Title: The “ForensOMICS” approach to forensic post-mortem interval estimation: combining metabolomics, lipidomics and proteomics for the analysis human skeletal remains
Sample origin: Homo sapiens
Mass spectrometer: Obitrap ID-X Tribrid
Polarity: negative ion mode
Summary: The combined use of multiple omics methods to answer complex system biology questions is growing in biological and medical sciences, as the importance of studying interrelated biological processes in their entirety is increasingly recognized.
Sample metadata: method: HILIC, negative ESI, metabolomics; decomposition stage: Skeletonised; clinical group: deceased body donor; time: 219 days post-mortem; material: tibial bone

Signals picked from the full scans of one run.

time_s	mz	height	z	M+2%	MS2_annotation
294	727.511	1.7e5	1	41
294	753.527	3.9e5	1	45
294	1101.635	2.8e5	1	58
294	1127.652	1.8e5	1	79
297	763.556	6.7e5	1	16
297	877.533	2.8e5	-	-
297	637.429	2.5e5	1	10
298	1093.667	7.3e5	1	76
298	1103.696	3.5e5	1	25
299	653.508	6.0e5	1	11	C37H69N2O7-
299	1078.684	3.7e5	-	-
299	719.484	2.3e5	1	-	PG 32:1, C38H73O10P [M-H]-
301	1077.680	5.8e5	-	-
302	1067.652	1.2e6	1	53
302	1191.657	3.4e5	1	36
305	707.484	2.6e5	1	11
306	614.479	2.4e5	1	-
307	751.556	9.7e5	1	12
307	743.526	2.0e5	-	-
308	865.533	3.8e5	1	20
309	741.527	5.0e5	1	-
309	1125.680	2.5e5	1	28
310	777.571	2.7e6	1	13
310	465.429	4.4e5	1	6
310	744.526	2.1e5	1	-
310	816.582	2.0e5	-	-
310	1142.671	1.8e5	1	33
310	767.543	1.5e6	1	43
310	891.548	9.9e5	1	24
310	794.562	5.1e5	1	13
310	845.558	4.8e5	1	10
310	1115.652	3.4e5	-	-
311	877.212	1.3e6	1	68
311	894.201	4.1e5	1	66
311	867.183	2.3e5	1	98
312	1116.655	2.2e5	1	42
313	1039.689	2.7e5	-	-
313	566.476	2.6e5	1	12	C34H64NO5-
314	1049.718	4.6e5	1	24
315	491.445	7.3e5	1	7
315	1040.693	2.0e5	-	-
316	1013.674	2.1e5	1	55
317	1023.703	3.6e5	1	18
317	1077.662	2.1e5	1	30
319	1081.668	5.2e5	1	52
319	1091.696	2.8e5	1	-
319	719.532	1.9e5	1	16	SM 32:1;O2, C37H75N2O6P [M+HCOO]-
319	1108.686	1.7e5	1	29
320	803.587	2.9e5	-	-
322	804.587	1.9e5	1	-
323	621.434	2.9e5	1	-
323	611.397	2.7e5	1	13
324	755.543	8.6e5	1	37
324	879.548	7.1e5	1	22
324	833.559	2.7e5	1	11
325	791.587	5.2e6	1	15
325	781.559	2.5e6	1	43
325	765.572	1.9e6	1	13
325	808.577	8.9e5	1	16
325	745.580	1.7e5	1	20
326	905.564	1.7e6	1	26
326	830.598	3.3e5	1	19
326	859.574	7.3e5	1	16
328	561.453	2.0e5	-	-
328	1129.668	1.9e5	1	52
330	628.495	2.6e5	1	10
333	639.529	3.7e5	1	14
333	818.606	2.6e5	1	-
335	817.603	4.8e5	-	-
335	807.574	2.5e5	-	-
335	931.579	2.4e5	1	26
337	721.500	2.2e5	1	12	PG 32:0, C38H75O10P [M-H]-
337	1095.681	1.8e5	1	50
340	568.456	4.2e5	1	9	C33H62NO6-
340	558.427	2.8e5	1	28
340	585.446	1.9e5	1	10
340	660.458	4.5e5	1	-
342	588.482	3.5e5	1	8	C33H66NO7-
342	578.453	2.2e5	1	33
342	686.473	3.2e5	1	15
347	572.429	2.0e6	1	8
348	909.575	2.9e5	1	20
350	835.530	2.8e5	1	18	PI 34:1, C43H81O13P [M-H]-
352	1107.683	2.5e5	-	-
352	575.469	2.2e5	-	-
353	733.547	2.7e5	1	10
354	1108.686	2.2e5	1	36
354	1081.667	5.2e5	1	52
355	1091.696	2.1e5	1	28
359	805.604	3.0e5	1	17
359	795.574	1.7e5	1	-
360	674.474	3.0e5	1	12
363	781.558	4.0e5	1	43
364	791.587	7.7e5	1	14
364	905.564	2.5e5	1	26
365	747.515	7.9e5	1	11
365	763.559	2.7e5	1	-
365	1129.667	1.7e5	1	56
365	773.530	4.8e5	1	14	PG 36:2, C42H79O10P [M-H]-
367	1121.698	2.3e5	1	66
367	467.445	1.2e6	1	6	C30H59O3-
368	1065.206	1.9e5	1	91
368	968.220	4.2e5	1	75
368	943.200	3.5e5	1	47
368	1096.686	2.9e5	1	-
368	1105.712	2.0e5	1	25
369	951.230	1.8e6	1	84
369	941.201	3.0e5	1	-
370	1095.683	4.1e5	-	-
375	662.474	3.0e5	-	-
377	805.603	4.0e6	1	15
377	795.574	1.9e6	1	43
377	919.579	1.3e6	1	24
377	873.590	5.8e5	1	16
377	844.613	2.6e5	1	20
377	752.529	2.4e5	1	-	C42H74NO10-
378	822.593	5.3e5	1	14
378	893.564	1.8e5	1	-
379	772.555	1.5e6	1	13	C42H78NO11-
379	762.526	2.9e5	1	41
379	840.542	2.1e5	1	11	C43H79NNaO13-
379	779.587	5.5e5	1	12
379	769.558	2.6e5	1	39
379	1143.683	1.8e5	1	60
381	923.591	1.1e6	1	18
381	493.460	9.2e5	1	7
381	459.346	3.6e5	1	-	C29H47O4-
381	991.577	1.9e5	1	21
383	837.550	3.3e5	1	14	PI 34:0, C43H83O13P [M-H]-
384	635.450	2.2e5	1	-
384	691.535	2.0e5	-	-
385	831.618	1.6e5	1	13
386	1173.755	8.5e5	1	-
386	586.503	3.3e5	1	8	C34H68NO6-
386	1109.698	2.0e5	1	52
387	747.563	3.8e6	1	11
387	815.550	4.9e5	1	15
387	883.537	2.0e5	-	-
391	819.618	8.0e6	1	15
391	809.590	3.1e6	1	42
391	933.595	1.7e6	1	26
391	887.605	8.9e5	1	16
391	836.608	7.5e5	1	16
391	858.629	4.3e5	1	18
391	1175.768	4.1e5	1	35
391	773.611	2.8e5	1	16
391	519.476	2.3e5	1	9	C34H63O3-
393	793.603	8.5e5	1	14
393	783.574	4.0e5	1	35
393	907.580	2.2e5	1	24
395	623.534	3.0e5	-	-
399	845.633	2.2e5	1	19
402	688.489	8.8e5	1	10
402	660.529	3.6e5	1	11
403	696.506	2.9e5	1	32
405	714.503	6.3e5	1	12	C39H73NO8P-
405	544.448	4.0e5	1	26
405	668.454	2.1e5	1	-
405	554.476	7.9e5	1	-	C33H64NO5-
405	571.467	2.4e5	1	-
405	586.458	1.8e5	1	21
406	596.487	2.9e5	-	-
406	705.552	1.1e6	1	11
406	773.539	1.7e5	1	14
408	600.518	6.0e5	1	9	C35H70NO6-
408	590.489	3.3e5	1	33
408	744.560	3.3e5	1	18	C41H78NO10-
408	617.512	2.9e5	1	7
408	606.484	2.2e5	1	33
409	749.578	4.8e5	1	12	SM 34:0;O2, C39H81N2O6P [M+HCOO]-
409	616.513	4.4e5	-	-	C35H70NO7-
411	937.606	9.8e5	1	19
412	1005.593	2.2e5	1	21
412	580.492	4.2e5	1	9	C35H66NO5-
412	918.667	3.3e5	1	15
412	570.463	2.4e5	-	-
413	623.534	6.4e5	1	9
416	1025.248	1.8e6	1	89
416	1043.239	3.8e5	1	50
416	1042.238	3.6e5	-	-
416	1139.226	1.9e5	1	109
417	1015.220	3.6e5	1	104
417	590.489	2.2e5	-	-
419	618.471	3.0e5	1	12	C37H64NO6-
419	761.578	2.2e5	1	-	SM 35:1;O2, C40H81N2O6P [M+HCOO]-
419	649.550	2.1e5	1	12
421	851.561	8.9e5	1	15	PI 35:0, C44H85O13P [M-H]-
422	702.505	3.2e5	-	-
423	693.576	2.4e5	1	-
425	610.502	2.9e5	1	-
425	674.545	2.1e5	1	17
425	600.474	1.8e5	1	-
425	612.518	2.6e5	1	9	C36H70NO6-
425	772.374	1.7e5	-	-
426	643.549	2.4e5	1	10
427	491.357	7.2e6	1	8
427	658.397	6.3e5	1	16
427	616.350	2.9e5	1	19
427	641.374	2.6e5	1	25
427	556.492	1.9e5	1	-
429	632.498	4.6e5	1	9
431	600.518	2.7e5	1	10	C35H70NO6-
432	591.460	5.8e6	1	9	C36H63O6-
432	581.432	1.5e6	1	31
432	608.451	6.1e5	1	-
432	585.429	5.3e5	1	9
432	659.448	2.6e5	1	13
435	495.476	3.1e6	1	7	C32H63O3-
435	706.488	8.8e5	1	12
435	888.619	2.7e5	1	16
435	558.464	3.4e5	1	34
435	563.463	3.1e5	1	6
435	585.482	2.1e5	1	-
435	489.393	1.8e5	1	-
436	568.492	7.3e5	1	9	C34H66NO5-
436	682.469	2.0e5	1	14
436	614.534	4.7e5	1	12	C36H72NO6-
436	604.505	2.6e5	1	40
438	598.503	1.0e6	1	-	C35H68NO6-
438	588.474	6.2e5	1	32
438	607.455	3.6e5	-	-
438	833.634	2.4e5	1	12
438	615.492	2.2e5	-	-
438	712.480	2.0e5	1	13
439	648.482	9.2e5	1	10
439	800.586	4.6e5	1	16	C44H82NO11-
439	951.621	2.6e5	1	18
439	638.453	2.2e5	1	34
440	807.620	1.8e5	-	-
440	702.505	7.5e5	1	11	PE 33:1, C38H74NO8P [M-H]-
442	803.622	3.5e5	1	-
442	728.518	2.6e5	1	-
443	865.585	5.9e5	1	15
443	580.492	1.7e5	1	-
444	582.508	2.2e5	-	-	C35H68NO5-
446	614.534	4.4e5	1	11	C36H72NO6-
446	604.505	2.6e5	1	-
446	801.562	2.0e5	1	13	PG 38:2, C44H83O10P [M-H]-
447	521.492	1.3e6	1	8	C34H65O3-
447	830.588	9.8e5	1	15	PC 36:2, C44H84NO8P [M+HCOO]-
447	775.594	6.5e5	1	12	SM 36:1;O2, C41H83N2O6P [M+HCOO]-
448	804.573	1.0e6	1	13
448	605.476	1.8e5	-	-
449	837.620	2.6e5	1	38
449	847.649	4.4e5	1	17
450	583.413	2.3e5	1	12
451	664.526	2.7e5	1	10
451	519.403	2.4e5	1	-
452	821.634	3.0e5	1	15
452	547.507	2.9e5	1	-	C36H67O3-
452	725.606	1.7e5	1	-
453	689.557	9.4e5	1	9
454	690.505	2.4e5	1	-
455	687.542	1.7e5	1	-
455	1090.239	3.2e5	-	-
456	1099.267	1.5e6	1	103
456	1091.237	4.2e5	1	52
456	1116.256	2.7e5	1	-
457	742.536	5.6e5	1	13
457	1089.239	2.9e5	-	-
457	716.521	7.4e5	1	11
458	946.698	2.2e5	1	28
462	707.591	5.6e5	1	12
462	886.750	2.1e5	1	27
463	628.549	2.9e5	1	-	C37H74NO6-
463	965.637	2.2e5	1	22
464	582.507	9.8e6	1	8	C35H68NO5-
464	572.479	4.2e6	1	32
464	599.498	1.9e6	1	9
464	696.485	1.6e6	1	17
464	650.495	5.7e5	1	11	C36H69NNaO7-
464	621.519	2.9e5	1	10
464	746.583	2.6e5	1	18
464	727.621	2.4e5	1	15
464	772.594	2.4e5	1	19
466	644.544	2.2e5	-	-	C37H74NO7-
469	598.495	4.5e5	-	-
470	608.523	8.1e5	1	9	C37H70NO5-
470	625.515	2.3e5	1	-
471	730.536	4.0e5	1	14
471	677.581	1.8e5	1	10
472	645.540	2.6e5	1	8
472	703.596	1.9e5	1	15
472	563.502	1.7e5	1	-
473	628.549	1.1e6	1	10	C37H74NO6-
473	618.521	7.4e5	1	31
473	742.527	2.2e5	1	14
474	721.488	2.9e5	1	-
475	906.630	1.8e5	1	22
480	742.536	2.3e5	1	12
481	596.523	2.6e5	1	-	C36H70NO5-
481	810.643	2.0e5	1	-
481	890.635	1.7e5	1	-
482	818.588	4.9e5	1	17	PC 35:1, C43H84NO8P [M+HCOO]-
482	584.523	1.1e6	1	8
482	844.603	8.6e5	1	15	PC 37:2, C45H86NO8P [M+HCOO]-
482	574.495	5.6e5	1	29
482	559.344	2.5e5	-	-
482	601.514	2.1e5	1	-
482	698.500	2.0e5	1	14
482	801.570	1.8e5	1	19
483	827.586	2.2e5	1	15
484	725.606	4.8e5	1	20
484	771.611	2.3e5	1	19
488	1165.255	3.9e5	1	56
488	1163.256	3.0e5	1	-
488	1190.275	2.1e5	1	-
489	1173.285	1.2e6	1	-
490	596.523	7.2e5	1	8	C36H70NO5-
490	586.495	3.5e5	1	30
490	613.513	1.6e5	1	-
491	756.551	3.8e5	1	-
491	730.536	3.2e5	1	12
491	831.653	2.3e5	1	-
491	626.533	2.2e5	-	-	C37H72NO6-
492	584.523	1.6e6	1	9
492	574.495	7.1e5	1	32
492	601.513	3.0e5	1	-
492	698.500	2.2e5	1	15
492	770.567	2.2e5	1	19	C43H82NO8P [M-H]-
493	591.494	1.9e5	1	11
494	523.507	1.5e6	1	8	C34H67O3-
494	563.339	2.6e5	1	15
497	608.523	3.2e5	1	-
497	832.604	2.9e5	1	12
497	598.495	1.7e5	1	-
498	610.538	5.2e5	1	9	C37H72NO5-
498	575.538	2.9e5	1	11
498	803.625	2.9e5	1	-	SM 38:1;O2, C43H87N2O6P [M+HCOO]-
499	473.398	5.0e5	1	8
499	600.510	2.4e5	-	-
499	640.549	2.4e5	1	11	C38H74NO6-
501	549.523	5.0e5	1	-	C36H69O3-
501	771.611	2.1e5	-	-
501	855.656	2.8e5	1	21	SM 42:3;O2, C47H91N2O6P [M+HCOO]-
502	725.606	1.0e6	1	15
502	730.436	4.3e5	-	-
503	992.712	3.8e5	1	20
503	829.641	1.9e5	1	-	SM 40:2;O2, C45H89N2O6P [M+HCOO]-
504	815.586	1.7e5	1	24
507	739.622	9.0e5	1	13	C48H83O5-
507	691.596	2.0e5	1	-	C42H79N2O5-
507	694.596	1.8e5	1	10
514	610.539	3.1e6	1	29	C37H72NO5-
514	600.510	1.4e6	1	25
514	627.529	5.5e5	1	-
514	724.516	3.4e5	1	-
514	732.552	2.4e5	1	19
514	678.526	2.0e5	1	27	C38H73NNaO7-
514	602.527	2.2e5	1	46
515	858.619	2.3e6	1	15	PC 38:2, C46H88NO8P [M+HCOO]-
515	926.606	4.3e5	1	18	C48H90NNaO12P-
516	1006.728	5.2e5	-	-
517	843.656	2.1e5	1	17	SM 41:2;O2, C46H91N2O6P [M+HCOO]-
517	652.549	2.0e5	1	-	C39H74NO6-
518	645.616	3.1e5	1	12
518	563.538	1.8e5	1	9
519	537.523	1.7e5	1	-
520	636.555	2.3e5	1	13
521	725.606	3.3e5	1	-
521	771.611	3.2e5	1	15
523	1007.731	3.3e5	-	-
523	706.573	7.1e5	1	37
523	770.567	2.8e5	1	15
524	716.602	1.0e6	1	11
524	670.596	1.8e5	1	-
524	739.622	7.7e5	1	14
524	784.584	4.5e5	1	15
527	846.619	2.1e5	1	13	PC 37:1, C45H88NO8P [M+HCOO]-
528	708.612	1.9e5	1	-
529	612.554	3.2e5	1	10
529	602.526	1.6e5	1	37
532	609.555	2.6e5	1	10
532	683.420	3.4e5	1	26
532	731.438	2.6e5	-	-
532	773.485	2.4e5	-	-
534	1020.744	5.3e5	1	23
535	842.687	1.8e5	1	18
535	739.622	1.9e5	1	13
537	698.591	3.2e5	1	23	C40H79NO5 [M+HCOO]-
537	688.562	2.0e5	1	28
537	686.591	1.8e5	1	11
537	624.555	1.7e5	-	-	C38H74NO5-
538	857.672	1.5e6	1	16	SM 42:2;O2, C47H93N2O6P [M+HCOO]-
538	925.659	2.7e5	1	19	C49H95N2NaO10P-
539	602.526	1.7e5	-	-
539	612.555	3.4e5	1	9
539	636.555	2.8e5	1	-	C39H74NO5-
540	870.664	3.2e5	1	17	C49H92NO11-
541	899.643	1.8e5	1	17
542	831.656	9.2e5	1	18
542	577.554	2.6e5	1	11
543	844.647	2.0e5	1	17
543	551.538	4.2e5	1	8	C36H71O3-
545	730.617	1.1e6	1	12
545	720.589	7.0e5	1	36
545	684.611	1.9e5	1	13
550	854.668	7.9e5	1	19	C49H92NO10-
550	1034.759	3.3e5	1	19
550	844.639	2.6e5	1	38
